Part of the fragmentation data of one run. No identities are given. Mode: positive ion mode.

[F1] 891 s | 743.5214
389.2519 : 737; 409.2665 : 595; 447.2866 : 639; 496.3221 : 823; 525.8472 : 576; 554.3591 : 849; 612.4098 : 651; 699.4692 : 647; 737.5138 : 580; 740.5120 : 999

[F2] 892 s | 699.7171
684.9438 : 117; 685.4449 : 98; 685.6976 : 115; 695.9489 : 116; 696.2087 : 190; 696.4557 : 190; 696.7043 : 190; 696.9653 : 122; 697.1949 : 149; 699.7184 : 999

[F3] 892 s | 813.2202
496.3261 : 83; 759.5032 : 152; 759.8256 : 110; 759.8646 : 126; 769.2645 : 89; 793.5337 : 138; 793.8649 : 207; 794.2050 : 154; 809.2024 : 101; 813.2196 : 999

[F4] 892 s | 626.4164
358.7113 : 204; 460.3247 : 211; 576.4507 : 204; 622.8329 : 276; 623.0349 : 999; 623.6627 : 259; 623.7048 : 217; 624.0378 : 318; 624.7565 : 224; 626.4183 : 532

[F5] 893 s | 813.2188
728.7283 : 52; 745.1702 : 100; 759.5250 : 82; 769.2435 : 74; 769.7524 : 75; 792.3146 : 50; 793.5502 : 112; 793.8707 : 68; 798.5676 : 54; 813.2205 : 999

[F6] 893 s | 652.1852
226.9547 : 98; 380.2387 : 130; 551.0161 : 93; 648.4509 : 129; 648.6873 : 169; 648.9256 : 163; 648.9651 : 139; 649.1895 : 203; 649.4406 : 208; 652.1842 : 999

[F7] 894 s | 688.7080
417.2559 : 130; 674.2130 : 131; 684.9611 : 203; 685.2079 : 424; 685.4480 : 491; 685.7119 : 456; 685.9600 : 215; 686.4398 : 333; 687.1144 : 144; 688.7131 : 999

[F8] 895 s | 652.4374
468.2795 : 122; 525.3552 : 204; 531.7025 : 113; 637.6686 : 113; 638.4208 : 116; 648.9494 : 297; 649.1608 : 116; 649.4297 : 139; 649.6880 : 124; 652.4409 : 999

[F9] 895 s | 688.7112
673.9352 : 152; 674.4451 : 113; 674.9512 : 105; 685.2061 : 605; 685.4543 : 302; 685.7087 : 210; 685.9662 : 274; 686.5029 : 194; 686.7374 : 116; 688.7045 : 999

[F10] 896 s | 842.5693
475.9248 : 75; 482.3198 : 72; 541.8372 : 81; 711.2133 : 77; 724.7637 : 74; 745.1628 : 112; 745.1926 : 161; 764.5550 : 83; 779.5174 : 106; 842.5707 : 999

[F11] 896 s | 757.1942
380.2430 : 838; 409.2608 : 919; 409.7743 : 714; 438.2859 : 736; 467.3083 : 940; 467.8083 : 951; 496.3293 : 999; 525.8576 : 838; 744.4740 : 725; 754.8407 : 859

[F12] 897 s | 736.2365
380.2418 : 210; 438.2844 : 275; 438.7935 : 212; 525.3459 : 216; 554.3726 : 191; 732.4907 : 198; 732.7334 : 256; 732.9833 : 283; 733.5062 : 185; 736.2411 : 999

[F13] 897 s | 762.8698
380.2392 : 651; 389.2471 : 500; 438.2939 : 489; 721.7272 : 611; 744.8449 : 486; 759.5047 : 604; 759.8511 : 999; 760.1883 : 753; 760.5189 : 972; 760.8505 : 557

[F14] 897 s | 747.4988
743.7689 : 34; 744.0021 : 30; 744.8429 : 536; 745.1760 : 999; 745.5108 : 529; 745.8462 : 346; 747.4949 : 69

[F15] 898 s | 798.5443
744.8424 : 213; 745.1755 : 409; 745.5151 : 324; 778.8543 : 249; 779.1893 : 167; 779.5311 : 237; 794.5412 : 92; 794.8672 : 200; 795.2467 : 94; 798.5462 : 999

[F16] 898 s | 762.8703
157.1071 : 544; 438.2847 : 494; 447.2970 : 558; 496.8182 : 685; 737.5184 : 591; 744.8312 : 501; 747.7509 : 511; 759.8541 : 999; 760.1849 : 869; 760.4952 : 588

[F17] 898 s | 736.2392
380.2423 : 129; 381.2452 : 152; 438.2859 : 150; 505.3413 : 134; 525.3503 : 215; 641.4427 : 142; 721.4583 : 126; 732.7429 : 177; 732.9788 : 194; 736.2418 : 999

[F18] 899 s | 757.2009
157.1013 : 478; 186.1221 : 396; 371.2419 : 415; 409.2671 : 543; 438.2878 : 624; 467.3021 : 437; 496.3328 : 999; 496.8238 : 407; 583.3982 : 388; 754.5096 : 445

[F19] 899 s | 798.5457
525.3550 : 96; 744.8362 : 119; 745.1811 : 171; 745.5067 : 275; 778.8574 : 275; 779.1951 : 124; 779.5315 : 183; 779.8611 : 100; 795.0270 : 84; 798.5434 : 999

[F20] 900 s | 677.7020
615.0792 : 89; 663.1896 : 176; 663.9476 : 86; 674.1965 : 267; 674.4564 : 586; 674.7006 : 198; 674.7842 : 89; 674.9557 : 159; 675.2254 : 90; 677.7056 : 999

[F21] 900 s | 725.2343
688.4785 : 203; 710.4640 : 238; 710.7236 : 310; 710.9560 : 369; 721.4831 : 228; 721.7289 : 469; 721.9819 : 387; 722.2293 : 659; 722.4706 : 345; 725.2260 : 999

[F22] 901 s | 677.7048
107.9642 : 105; 663.2014 : 126; 663.4274 : 106; 663.7075 : 150; 674.2133 : 220; 674.4472 : 444; 674.6987 : 308; 674.9490 : 131; 675.4447 : 125; 677.7035 : 999

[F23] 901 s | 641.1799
157.1024 : 87; 261.1769 : 87; 439.0934 : 82; 446.2957 : 86; 614.9167 : 92; 626.6717 : 95; 637.5015 : 104; 637.6673 : 85; 638.1857 : 155; 641.1795 : 999

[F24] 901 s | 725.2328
380.2314 : 236; 688.7053 : 196; 710.4664 : 176; 710.7177 : 224; 721.4801 : 293; 721.7272 : 431; 721.9837 : 474; 722.2277 : 481; 722.4933 : 183; 725.2319 : 999

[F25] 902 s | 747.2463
582.8720 : 60; 703.7137 : 62; 744.6821 : 40; 744.8411 : 609; 745.0281 : 70; 745.1749 : 999; 745.2745 : 48; 745.5100 : 727; 745.6848 : 52; 747.2454 : 189

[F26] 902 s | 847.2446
374.2362 : 99; 737.4875 : 120; 783.4836 : 100; 799.8627 : 104; 827.5457 : 134; 827.8941 : 120; 828.2410 : 313; 842.8984 : 134; 843.2354 : 102; 847.2442 : 999

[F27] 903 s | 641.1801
180.0871 : 70; 218.9094 : 70; 226.9471 : 76; 232.8829 : 93; 343.7114 : 76; 467.9570 : 74; 603.0121 : 73; 619.8915 : 74; 628.3987 : 73; 641.1794 : 999

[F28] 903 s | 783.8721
583.8959 : 112; 763.5339 : 104; 764.1828 : 486; 764.5197 : 699; 764.8561 : 315; 765.1901 : 223; 765.5235 : 112; 780.5343 : 105; 781.2959 : 111; 783.8682 : 999

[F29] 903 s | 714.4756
699.4780 : 219; 699.7283 : 450; 699.9717 : 245; 709.9619 : 164; 710.7157 : 160; 710.9839 : 338; 711.2264 : 574; 711.4800 : 291; 711.7349 : 240; 714.4802 : 999

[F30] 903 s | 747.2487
703.7183 : 57; 732.9958 : 55; 744.0021 : 86; 744.8414 : 739; 744.9422 : 53; 745.1745 : 999; 745.4244 : 58; 745.5086 : 640; 745.6585 : 46; 747.2477 : 283

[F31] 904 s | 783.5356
764.1899 : 423; 764.5197 : 334; 764.8601 : 222; 765.1838 : 81; 765.2476 : 90; 779.5313 : 292; 779.8671 : 118; 780.2094 : 106; 780.5307 : 118; 783.5344 : 999

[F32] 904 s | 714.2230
696.2199 : 151; 699.7151 : 453; 699.9654 : 395; 700.4616 : 161; 710.7322 : 240; 710.9628 : 405; 711.2246 : 800; 711.4705 : 225; 711.9543 : 151; 714.2260 : 999

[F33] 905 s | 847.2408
365.0999 : 68; 489.8363 : 59; 699.6849 : 65; 700.2219 : 62; 710.7307 : 66; 736.4696 : 72; 757.7552 : 61; 764.1181 : 63; 798.8833 : 99; 847.2437 : 999

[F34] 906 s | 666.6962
226.9475 : 188; 367.2042 : 203; 651.9329 : 236; 651.9686 : 307; 652.1890 : 173; 662.9585 : 202; 663.1843 : 416; 663.4349 : 285; 663.6881 : 671; 666.6959 : 999

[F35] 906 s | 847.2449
238.8273 : 114; 417.2538 : 114; 699.5055 : 158; 758.0123 : 112; 764.9266 : 133; 765.8295 : 123; 778.8437 : 115; 785.4616 : 120; 795.7863 : 117; 847.2354 : 999

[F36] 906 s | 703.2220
685.4556 : 274; 688.7089 : 693; 688.9617 : 272; 689.2053 : 311; 699.4704 : 408; 699.7159 : 511; 699.9664 : 723; 700.2186 : 673; 700.4623 : 501; 703.2167 : 999

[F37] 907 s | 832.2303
724.9725 : 192; 764.5264 : 258; 778.8669 : 204; 779.2021 : 135; 812.8887 : 247; 813.2154 : 333; 813.5565 : 281; 813.8628 : 160; 827.8802 : 276; 832.2292 : 999

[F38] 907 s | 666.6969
135.0026 : 115; 333.1743 : 87; 487.3157 : 122; 526.3446 : 137; 663.1940 : 203; 663.4504 : 101; 663.6992 : 344; 663.9408 : 231; 664.1755 : 79; 666.6975 : 999

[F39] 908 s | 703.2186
662.9502 : 185; 688.4621 : 230; 688.7018 : 218; 688.9567 : 210; 699.4632 : 218; 699.7097 : 564; 699.9666 : 595; 700.2205 : 343; 700.7184 : 184; 703.2170 : 999

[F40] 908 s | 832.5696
778.8568 : 169; 779.1876 : 105; 779.5776 : 74; 783.8732 : 81; 784.5046 : 76; 812.8920 : 106; 813.2183 : 77; 813.5165 : 95; 828.5536 : 72; 832.5657 : 999

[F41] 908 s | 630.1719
191.0250 : 139; 306.1376 : 143; 350.2284 : 141; 437.2810 : 162; 504.8375 : 158; 626.2402 : 147; 626.6639 : 149; 626.7066 : 217; 626.9188 : 160; 630.1778 : 999

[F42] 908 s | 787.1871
764.1803 : 246; 764.5251 : 353; 764.8561 : 269; 765.1890 : 139; 783.5354 : 310; 783.8710 : 999; 784.2075 : 753; 784.5422 : 595; 784.8717 : 187; 785.2089 : 171

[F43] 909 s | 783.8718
186.1214 : 35; 387.2434 : 26; 438.2905 : 31; 525.3652 : 30; 764.1838 : 125; 764.5222 : 83; 764.8588 : 70; 765.1848 : 39; 780.1905 : 35; 783.8702 : 999

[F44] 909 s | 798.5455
226.9473 : 36; 518.3322 : 32; 713.9928 : 52; 745.8274 : 36; 778.8691 : 52; 779.1928 : 41; 794.7812 : 44; 795.0151 : 31; 795.2749 : 56; 798.5471 : 999

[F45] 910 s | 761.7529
389.2473 : 470; 409.2692 : 712; 468.3189 : 410; 525.3573 : 524; 747.2393 : 445; 757.9967 : 369; 758.5095 : 467; 759.8373 : 388; 760.1940 : 773; 761.7635 : 999

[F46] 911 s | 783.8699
438.2845 : 31; 468.3121 : 27; 739.9913 : 33; 764.1944 : 104; 764.5276 : 75; 764.8473 : 65; 765.1924 : 27; 765.5377 : 23; 779.0509 : 22; 783.8724 : 999

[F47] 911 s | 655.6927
162.0542 : 106; 247.0604 : 114; 496.8264 : 109; 641.1655 : 115; 652.1847 : 658; 652.4359 : 259; 652.5645 : 105; 652.6885 : 551; 652.9288 : 204; 655.6906 : 999

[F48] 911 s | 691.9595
677.4623 : 554; 677.7077 : 373; 677.9581 : 247; 688.4666 : 643; 688.7158 : 529; 688.9605 : 999; 689.2098 : 544; 689.4573 : 581; 689.7054 : 445; 691.9608 : 869

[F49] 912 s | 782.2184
157.1016 : 510; 438.2727 : 360; 467.3119 : 365; 739.5061 : 512; 762.2715 : 358; 764.5249 : 484; 778.8691 : 999; 779.1979 : 735; 779.5360 : 679; 779.8645 : 591

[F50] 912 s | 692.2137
215.1627 : 136; 468.2980 : 123; 677.4635 : 164; 677.7099 : 190; 688.4526 : 203; 688.7092 : 581; 688.9624 : 748; 689.2169 : 390; 689.4624 : 218; 692.2119 : 999

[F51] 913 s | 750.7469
541.0374 : 136; 669.4346 : 137; 725.8107 : 124; 736.4843 : 199; 747.0010 : 240; 747.5079 : 195; 747.7473 : 202; 748.0093 : 274; 748.2335 : 326; 750.7528 : 999

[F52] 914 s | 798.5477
365.1030 : 29; 460.2830 : 25; 467.3012 : 27; 526.3322 : 28; 641.9471 : 27; 762.0225 : 29; 762.2296 : 22; 778.2015 : 23; 784.2665 : 33; 798.5490 : 999

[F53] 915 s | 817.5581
714.4828 : 108; 764.1884 : 232; 764.5203 : 268; 764.8495 : 129; 765.1892 : 113; 798.2169 : 495; 798.5416 : 279; 813.5567 : 125; 814.2528 : 111; 817.5591 : 999

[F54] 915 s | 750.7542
108.0860 : 226; 714.2314 : 182; 717.7368 : 237; 725.6910 : 164; 736.2443 : 233; 747.2372 : 224; 747.4913 : 270; 747.7422 : 239; 748.0086 : 219; 750.7527 : 999

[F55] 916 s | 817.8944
226.9549 : 109; 373.2337 : 139; 489.3145 : 105; 764.1991 : 200; 764.5233 : 214; 764.8553 : 153; 765.1993 : 122; 798.2176 : 226; 798.8776 : 148; 817.8928 : 999

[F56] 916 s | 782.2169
380.2517 : 732; 438.2807 : 641; 447.2965 : 737; 467.3091 : 954; 467.8119 : 620; 739.9686 : 605; 740.5137 : 717; 750.9940 : 696; 778.8557 : 999; 779.8446 : 666

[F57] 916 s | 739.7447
699.7188 : 321; 724.9779 : 283; 725.2314 : 409; 730.7561 : 218; 735.9851 : 276; 736.2375 : 266; 736.4864 : 246; 736.6737 : 204; 736.7396 : 200; 739.7428 : 999

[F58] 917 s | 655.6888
158.9602 : 118; 409.2449 : 94; 474.9444 : 111; 640.2277 : 107; 643.0407 : 118; 647.2111 : 102; 652.1868 : 141; 652.4484 : 98; 652.6940 : 177; 655.6870 : 999

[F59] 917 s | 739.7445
592.3856 : 116; 700.2131 : 131; 724.9763 : 178; 725.2282 : 132; 725.4972 : 203; 725.7338 : 153; 736.0060 : 138; 736.4885 : 200; 736.7410 : 115; 739.7487 : 999

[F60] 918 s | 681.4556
653.3265 : 193; 666.4315 : 245; 666.4629 : 429; 666.9313 : 367; 677.7089 : 337; 677.9465 : 925; 678.2073 : 612; 678.4583 : 520; 678.8534 : 201; 681.4552 : 999

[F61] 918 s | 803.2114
324.9037 : 165; 438.2762 : 162; 783.5350 : 637; 783.8677 : 975; 784.1962 : 571; 784.5418 : 328; 799.2083 : 311; 799.5472 : 169; 799.8969 : 175; 803.2155 : 999

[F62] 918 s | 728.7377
688.4663 : 214; 714.2300 : 249; 714.4730 : 272; 714.7303 : 175; 725.2246 : 302; 725.4809 : 407; 725.7343 : 350; 725.9869 : 365; 726.2305 : 240; 728.7385 : 999

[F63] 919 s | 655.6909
107.9651 : 74; 149.0915 : 82; 226.9485 : 86; 447.2903 : 80; 448.3037 : 89; 577.4029 : 69; 652.1902 : 110; 652.4328 : 148; 652.6943 : 70; 655.6906 : 999

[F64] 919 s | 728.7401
714.2334 : 394; 714.4922 : 331; 714.7275 : 267; 714.9770 : 223; 724.9844 : 221; 725.2290 : 527; 725.4842 : 603; 725.7394 : 548; 726.2583 : 205; 728.7405 : 999

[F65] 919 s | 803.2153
764.5261 : 106; 783.5327 : 417; 783.8735 : 724; 784.0196 : 132; 784.2062 : 231; 784.5414 : 213; 798.8582 : 98; 799.5604 : 170; 799.8698 : 101; 803.2180 : 999

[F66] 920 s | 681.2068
666.7021 : 151; 666.9453 : 169; 667.2066 : 210; 677.4442 : 322; 677.7046 : 618; 677.9506 : 467; 678.1998 : 246; 678.4515 : 322; 679.4598 : 147; 681.2071 : 999

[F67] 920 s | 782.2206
380.7447 : 886; 448.2996 : 760; 467.3081 : 732; 496.3279 : 999; 496.8143 : 823; 497.3375 : 774; 525.3412 : 823; 564.3830 : 795; 740.0082 : 908; 765.2621 : 767

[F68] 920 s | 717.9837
702.9868 : 464; 703.2174 : 250; 703.7254 : 246; 714.2198 : 354; 714.4771 : 519; 714.7277 : 741; 714.9426 : 195; 714.9824 : 462; 715.7374 : 231; 717.9781 : 999

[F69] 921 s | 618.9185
351.0897 : 214; 353.9632 : 211; 413.9729 : 232; 415.9630 : 224; 477.9866 : 409; 524.3588 : 214; 540.0023 : 999; 558.0074 : 315; 604.4014 : 214; 615.5771 : 323

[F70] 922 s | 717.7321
677.4424 : 288; 702.9699 : 262; 703.2114 : 382; 703.7266 : 241; 713.9838 : 290; 714.2299 : 682; 714.4763 : 638; 714.7277 : 559; 714.9847 : 317; 717.7325 : 999

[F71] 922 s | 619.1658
111.8564 : 317; 353.9630 : 345; 413.9928 : 345; 415.9638 : 337; 455.9843 : 419; 477.9886 : 559; 496.0056 : 329; 540.0092 : 662; 558.0123 : 407; 619.1639 : 999

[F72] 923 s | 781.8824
117.0892 : 604; 175.1317 : 614; 409.7752 : 604; 525.3502 : 828; 739.7402 : 935; 739.9910 : 753; 765.5167 : 625; 766.0179 : 737; 768.0518 : 609; 778.8525 : 999

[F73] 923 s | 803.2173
554.3665 : 45; 713.9654 : 46; 783.5370 : 167; 783.8662 : 147; 784.2079 : 207; 787.5301 : 47; 799.1906 : 59; 799.5526 : 45; 801.5466 : 56; 803.2177 : 999

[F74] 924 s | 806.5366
783.5374 : 409; 783.8657 : 573; 784.2045 : 216; 784.5391 : 187; 802.8796 : 488; 803.2161 : 999; 803.5544 : 584; 803.8842 : 366; 804.2170 : 180; 804.5491 : 119

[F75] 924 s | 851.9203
703.7758 : 188; 784.5447 : 221; 798.5479 : 240; 802.9045 : 184; 809.7935 : 247; 832.5646 : 205; 832.6316 : 273; 832.8834 : 254; 833.2778 : 199; 851.9083 : 999

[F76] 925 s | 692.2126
377.2411 : 51; 389.2486 : 50; 433.7836 : 48; 449.9494 : 55; 564.0374 : 50; 676.5033 : 51; 677.7018 : 84; 688.9479 : 53; 689.2133 : 70; 692.2101 : 999

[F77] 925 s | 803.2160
409.2624 : 43; 409.7624 : 48; 467.3081 : 45; 783.5259 : 99; 783.8690 : 216; 784.2085 : 112; 784.5439 : 51; 784.8739 : 58; 787.5331 : 42; 803.2170 : 999

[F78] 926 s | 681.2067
402.2581 : 74; 663.1810 : 68; 666.4611 : 72; 666.7016 : 83; 666.9586 : 144; 677.7034 : 141; 677.9503 : 133; 678.2094 : 186; 678.4547 : 127; 681.2069 : 999

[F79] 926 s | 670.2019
288.1997 : 152; 351.7308 : 146; 570.7169 : 160; 666.4527 : 288; 666.6982 : 558; 666.9473 : 739; 667.2009 : 837; 667.3329 : 146; 667.4518 : 250; 670.2020 : 999

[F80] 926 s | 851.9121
395.2412 : 86; 437.2725 : 83; 797.8082 : 84; 798.1924 : 85; 802.9209 : 88; 803.2057 : 105; 803.8972 : 122; 813.0287 : 83; 832.2151 : 145; 851.9179 : 999

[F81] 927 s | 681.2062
417.2484 : 74; 583.3973 : 79; 666.6915 : 89; 666.9450 : 150; 677.7116 : 76; 677.9591 : 82; 678.2142 : 67; 678.4612 : 69; 679.4376 : 80; 681.2061 : 999

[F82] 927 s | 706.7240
525.3434 : 162; 691.9612 : 308; 692.2202 : 368; 692.4627 : 294; 702.9597 : 244; 703.2285 : 762; 703.4727 : 701; 703.7251 : 735; 703.9696 : 208; 706.7225 : 999

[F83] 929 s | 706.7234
691.9628 : 188; 692.2208 : 277; 692.4650 : 267; 702.9724 : 399; 703.2192 : 275; 703.4657 : 490; 703.7188 : 438; 703.9749 : 191; 704.2278 : 270; 706.7227 : 999

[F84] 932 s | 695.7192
644.4396 : 201; 680.9529 : 370; 681.2398 : 221; 681.4390 : 198; 691.9662 : 399; 692.2082 : 693; 692.4581 : 580; 692.7114 : 649; 692.9742 : 396; 695.7145 : 999

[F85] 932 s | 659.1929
409.2607 : 235; 547.8489 : 267; 644.6807 : 174; 645.1851 : 200; 655.6949 : 629; 655.9398 : 459; 656.1968 : 757; 656.4438 : 271; 656.6956 : 208; 659.1907 : 999

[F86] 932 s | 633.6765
226.9527 : 182; 258.1686 : 139; 282.9835 : 156; 460.2952 : 150; 540.3470 : 143; 610.6208 : 137; 628.5883 : 146; 630.1638 : 152; 631.4312 : 250; 633.6733 : 999

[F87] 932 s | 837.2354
267.1838 : 123; 780.5284 : 130; 783.5373 : 345; 783.8755 : 248; 784.1802 : 148; 815.5072 : 121; 817.8843 : 194; 818.2233 : 113; 832.9108 : 138; 837.2352 : 999

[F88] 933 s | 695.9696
680.9589 : 374; 681.2111 : 381; 681.4457 : 255; 692.2086 : 448; 692.4691 : 525; 692.7136 : 714; 692.9592 : 537; 693.2018 : 262; 693.4646 : 226; 695.9716 : 999

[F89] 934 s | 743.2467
460.2869 : 172; 706.7260 : 169; 728.4858 : 166; 739.4832 : 283; 739.7401 : 408; 739.9888 : 428; 740.2449 : 169; 740.5011 : 192; 740.7210 : 207; 743.2476 : 999

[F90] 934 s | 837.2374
467.3074 : 146; 533.0073 : 109; 728.7296 : 117; 754.2538 : 110; 776.0204 : 107; 783.8567 : 157; 784.2051 : 212; 818.2371 : 139; 835.3022 : 111; 837.2406 : 999

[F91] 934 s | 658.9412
613.3959 : 247; 644.4207 : 293; 644.9456 : 219; 655.4415 : 446; 655.6899 : 459; 655.9365 : 598; 656.1968 : 785; 656.2747 : 303; 656.4397 : 676; 658.9453 : 999

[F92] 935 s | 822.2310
802.8774 : 550; 803.2137 : 601; 803.5522 : 432; 817.8907 : 258; 818.2292 : 665; 818.5665 : 788; 818.8834 : 245; 819.2349 : 297; 819.4802 : 381; 822.2291 : 999

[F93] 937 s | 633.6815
90.9698 : 107; 158.9596 : 108; 216.9179 : 105; 244.1599 : 119; 250.1862 : 108; 373.2173 : 107; 462.9429 : 105; 555.3801 : 115; 604.1965 : 119; 633.6782 : 999

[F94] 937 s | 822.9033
484.9867 : 100; 757.0505 : 106; 765.7492 : 100; 779.7725 : 100; 802.9014 : 209; 803.2209 : 352; 803.5638 : 294; 803.9107 : 115; 819.6002 : 132; 822.9046 : 999

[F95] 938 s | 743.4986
728.1286 : 338; 728.7130 : 372; 728.7573 : 385; 728.9956 : 378; 729.2482 : 413; 739.9785 : 460; 740.2469 : 437; 740.4949 : 719; 740.9985 : 348; 743.4887 : 999

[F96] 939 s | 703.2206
380.7521 : 291; 409.2686 : 489; 450.6965 : 319; 467.3121 : 399; 505.3259 : 375; 669.9906 : 309; 684.7076 : 458; 685.8989 : 309; 700.4022 : 281; 703.2227 : 999

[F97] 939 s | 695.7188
640.9380 : 94; 680.9567 : 111; 681.2046 : 168; 681.7034 : 115; 691.9709 : 86; 692.2097 : 290; 692.4633 : 216; 692.7032 : 283; 692.9702 : 147; 695.7194 : 999

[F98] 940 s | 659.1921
343.7150 : 96; 361.2187 : 107; 576.3795 : 96; 605.4066 : 107; 612.9195 : 126; 655.7757 : 109; 656.2192 : 112; 656.6929 : 100; 657.4229 : 95; 659.1963 : 999

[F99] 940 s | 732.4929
692.2349 : 328; 717.7347 : 334; 717.9747 : 340; 718.2272 : 399; 725.3108 : 272; 728.9838 : 464; 729.2344 : 435; 729.4897 : 556; 729.7487 : 378; 732.4861 : 999

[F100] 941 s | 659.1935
261.1415 : 69; 306.7264 : 62; 431.8338 : 76; 593.1028 : 61; 641.9113 : 68; 644.6714 : 63; 655.6852 : 66; 655.9553 : 133; 656.1939 : 125; 659.1962 : 999

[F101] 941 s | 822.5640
467.8106 : 59; 497.3284 : 57; 525.8582 : 67; 554.3701 : 72; 802.8740 : 212; 803.2268 : 220; 803.5423 : 90; 803.5519 : 60; 803.5609 : 151; 822.5625 : 999

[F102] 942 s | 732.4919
226.9519 : 195; 717.4921 : 209; 717.7270 : 221; 717.9993 : 202; 728.4868 : 202; 728.7405 : 350; 728.9932 : 322; 729.2436 : 203; 730.0084 : 336; 732.4937 : 999

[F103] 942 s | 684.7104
158.9674 : 251; 669.9512 : 522; 670.2004 : 531; 670.4488 : 316; 680.9662 : 471; 681.2101 : 617; 681.4538 : 511; 681.7122 : 638; 681.9672 : 370; 684.7079 : 999

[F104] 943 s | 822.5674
325.8880 : 41; 525.3456 : 45; 802.6254 : 53; 802.8804 : 74; 803.2175 : 156; 803.5563 : 118; 817.8969 : 49; 818.8967 : 63; 819.8678 : 46; 822.5685 : 999

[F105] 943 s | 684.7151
158.9630 : 128; 489.3397 : 105; 669.9470 : 195; 680.9561 : 156; 681.2122 : 519; 681.2580 : 125; 681.4620 : 339; 681.6935 : 370; 681.9601 : 161; 684.7169 : 999

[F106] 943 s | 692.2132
158.0885 : 189; 333.6946 : 196; 377.2588 : 194; 435.9571 : 201; 576.8679 : 196; 666.1019 : 186; 670.2123 : 191; 674.5266 : 222; 687.9333 : 189; 692.2098 : 999

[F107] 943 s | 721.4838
681.4576 : 158; 706.4144 : 156; 706.4798 : 242; 706.7203 : 456; 706.9746 : 225; 717.7462 : 202; 717.9850 : 396; 718.2291 : 254; 718.4799 : 213; 721.4926 : 999

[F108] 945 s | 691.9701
272.9734 : 267; 473.9828 : 480; 483.9822 : 263; 658.9596 : 267; 670.4639 : 379; 670.7014 : 278; 673.7053 : 267; 682.4703 : 307; 689.5013 : 278; 691.9625 : 999

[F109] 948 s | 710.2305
695.7166 : 499; 695.9659 : 264; 696.2272 : 469; 706.4664 : 329; 706.7283 : 899; 706.9663 : 999; 707.2239 : 779; 707.4807 : 800; 707.9861 : 234; 710.2315 : 474

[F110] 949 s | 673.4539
554.3669 : 129; 659.4479 : 115; 669.9543 : 293; 670.1995 : 535; 670.4488 : 999; 670.6988 : 359; 670.7645 : 167; 670.9496 : 365; 671.4541 : 150; 673.4520 : 509

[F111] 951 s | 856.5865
710.2278 : 273; 721.4898 : 324; 765.5118 : 210; 787.9753 : 253; 802.8748 : 218; 803.2296 : 474; 837.2448 : 293; 838.8555 : 207; 850.6588 : 210; 856.5840 : 999

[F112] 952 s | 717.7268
353.2184 : 435; 435.2984 : 435; 438.7892 : 631; 591.4080 : 508; 674.9446 : 491; 685.2261 : 519; 703.2224 : 469; 706.7308 : 435; 714.7364 : 525; 717.7308 : 999

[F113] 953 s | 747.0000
706.9814 : 416; 729.4873 : 450; 731.9852 : 477; 732.2560 : 545; 732.4821 : 598; 743.2438 : 999; 743.4918 : 692; 743.7550 : 832; 744.0070 : 639; 744.2484 : 325

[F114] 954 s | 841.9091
706.4713 : 297; 732.4625 : 291; 821.2632 : 223; 822.2205 : 320; 822.5634 : 311; 822.8984 : 737; 837.8998 : 394; 838.2393 : 220; 838.5754 : 470; 841.9186 : 999

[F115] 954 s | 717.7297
358.2292 : 218; 470.2935 : 199; 528.6647 : 224; 533.0024 : 215; 673.7297 : 201; 698.9641 : 274; 715.9028 : 221; 716.0732 : 207; 716.2182 : 294; 717.7286 : 999

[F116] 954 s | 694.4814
408.2481 : 891; 421.2621 : 774; 503.3273 : 696; 580.7166 : 754; 591.8917 : 764; 668.4554 : 666; 680.9554 : 725; 692.0046 : 715; 692.4641 : 999; 692.7115 : 676

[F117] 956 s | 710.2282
612.9047 : 127; 695.4670 : 175; 695.7380 : 195; 696.4719 : 121; 706.4836 : 254; 706.7223 : 211; 706.9828 : 388; 707.2335 : 184; 707.7298 : 178; 710.2283 : 999

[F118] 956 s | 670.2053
203.0191 : 142; 361.2149 : 258; 387.9189 : 139; 435.2922 : 139; 438.2865 : 228; 525.3599 : 139; 540.3727 : 192; 547.3691 : 139; 643.0710 : 139; 670.2028 : 999

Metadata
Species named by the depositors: Mus musculus
MS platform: maXis
Preparation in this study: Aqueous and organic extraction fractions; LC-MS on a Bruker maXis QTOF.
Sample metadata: extract: aqueous; material: chow diet
Title: Mouse dataset
Tags: Mouse
Accession: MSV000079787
